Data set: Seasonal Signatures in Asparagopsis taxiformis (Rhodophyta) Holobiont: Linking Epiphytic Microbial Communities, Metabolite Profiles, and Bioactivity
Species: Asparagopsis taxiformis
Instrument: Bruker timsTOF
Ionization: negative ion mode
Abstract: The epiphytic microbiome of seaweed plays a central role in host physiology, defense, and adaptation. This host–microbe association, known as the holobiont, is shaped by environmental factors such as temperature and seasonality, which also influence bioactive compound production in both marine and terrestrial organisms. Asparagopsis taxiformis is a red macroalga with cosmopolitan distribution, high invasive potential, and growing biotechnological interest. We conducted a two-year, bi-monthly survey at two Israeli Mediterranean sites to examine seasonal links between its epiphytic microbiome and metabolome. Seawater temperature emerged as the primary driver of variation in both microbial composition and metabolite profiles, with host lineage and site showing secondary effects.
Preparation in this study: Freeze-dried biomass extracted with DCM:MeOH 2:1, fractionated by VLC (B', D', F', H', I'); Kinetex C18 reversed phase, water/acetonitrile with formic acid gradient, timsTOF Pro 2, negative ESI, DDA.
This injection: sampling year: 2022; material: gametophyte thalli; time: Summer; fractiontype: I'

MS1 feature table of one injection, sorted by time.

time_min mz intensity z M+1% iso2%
0.53 477.096 9.7e3 1 46 37
0.53 365.032 9.5e3 - - -
0.53 475.045 8.6e3 - - -
0.53 220.931 8.4e3 - - -
0.53 453.052 8.4e3 - - -
0.53 184.935 8.3e3 - - -
0.53 264.941 7.9e3 - - -
0.53 340.896 7.7e3 - - -
0.53 451.001 6.8e3 - - -
0.53 288.985 6.7e3 - - -
0.53 260.982 6.4e3 - - -
0.53 200.882 6.0e3 - - -
0.53 395.040 6.0e3 - - -
0.53 295.950 5.8e3 - - -
0.53 414.946 5.8e3 - - -
0.53 455.049 5.6e3 - - -
0.53 559.097 4.9e3 - - -
0.53 507.043 4.9e3 - - -
0.53 130.087 4.8e3 - - -
0.53 272.902 4.1e3 - - -
0.53 322.989 4.1e3 - - -
0.53 266.938 3.7e3 - - -
0.53 179.056 3.4e3 - - -
0.53 146.972 3.2e3 - - -
0.53 511.010 2.9e3 - - -
0.53 140.919 2.8e3 - - -
0.53 400.996 2.6e3 - - -
0.56 335.084 4.9e4 1 25 18
0.56 318.993 2.9e4 1 32 61
0.56 276.982 1.4e4 - - -
0.56 134.971 1.2e4 - - -
0.56 254.935 1.1e4 - - -
0.56 252.938 1.0e4 - - -
0.56 222.929 1.0e4 - - -
0.56 278.980 8.3e3 - - -
0.56 162.965 6.1e3 - - -
0.56 425.040 5.9e3 - - -
0.56 364.941 5.0e3 - - -
0.56 348.994 4.8e3 - - -
0.56 180.976 4.7e3 - - -
0.56 362.942 4.3e3 - - -
0.56 206.790 4.3e3 - - -
0.56 208.788 3.9e3 - - -
0.56 304.977 3.5e3 - - -
0.56 269.013 2.9e3 - - -
0.56 164.963 2.8e3 - - -
0.59 201.026 5.6e5 1 17 14
0.59 343.037 7.8e4 1 34 33
0.59 159.015 4.3e4 1 17 18
0.59 329.022 1.1e4 1 32 32
0.59 192.959 1.1e4 - - -
0.59 485.049 6.3e3 1 47 55
0.59 241.018 5.5e3 - - -
0.59 299.006 3.7e3 - - -
0.59 234.975 3.7e3 - - -
0.62 187.010 3.2e4 1 17 17
0.62 301.027 2.9e4 - - -
0.62 157.036 2.9e4 1 19 15
0.62 174.992 2.0e4 - - -
0.62 359.015 2.0e4 1 28 20
0.62 143.020 1.5e4 - - -
0.62 302.028 1.0e4 - - -
0.62 303.025 9.9e3 - - -
0.62 317.004 8.6e3 - - -
0.62 236.992 6.5e3 - - -
0.62 287.011 5.7e3 - - -
0.62 117.004 4.9e3 - - -
0.62 259.016 4.6e3 - - -
0.62 115.025 4.2e3 - - -
0.62 284.995 3.8e3 - - -
0.62 501.027 3.7e3 - - -
0.62 132.983 3.6e3 - - -
0.62 144.999 3.1e3 - - -
0.62 345.000 2.9e3 - - -
0.62 443.038 2.6e3 - - -
0.65 217.003 1.0e5 1 8 2
0.65 202.988 6.8e3 - - -
0.68 102.957 4.5e3 - - -
0.68 173.013 3.2e3 - - -
0.76 168.946 2.7e3 - - -
3.49 141.017 6.8e3 - - -
4.06 222.915 5.2e3 - - -
4.30 420.188 3.7e3 - - -
4.44 194.906 1.1e4 - - -
4.52 394.851 4.1e3 - - -
4.63 288.888 2.9e3 - - -
4.78 414.684 1.3e4 - - -
4.78 412.685 9.5e3 - - -
4.78 416.681 9.4e3 - - -
4.78 242.177 3.8e3 - - -
4.92 328.880 4.3e3 - - -
5.05 181.135 1.5e5 1 12 -
5.23 301.052 2.8e3 - - -
5.26 240.079 4.7e3 - - -
5.28 241.076 2.6e3 - - -
5.34 239.078 2.7e4 - - -
5.34 261.060 5.5e3 - - -
5.38 448.644 1.9e4 - - -
5.38 450.642 1.7e4 - - -
5.38 446.646 1.3e4 - - -
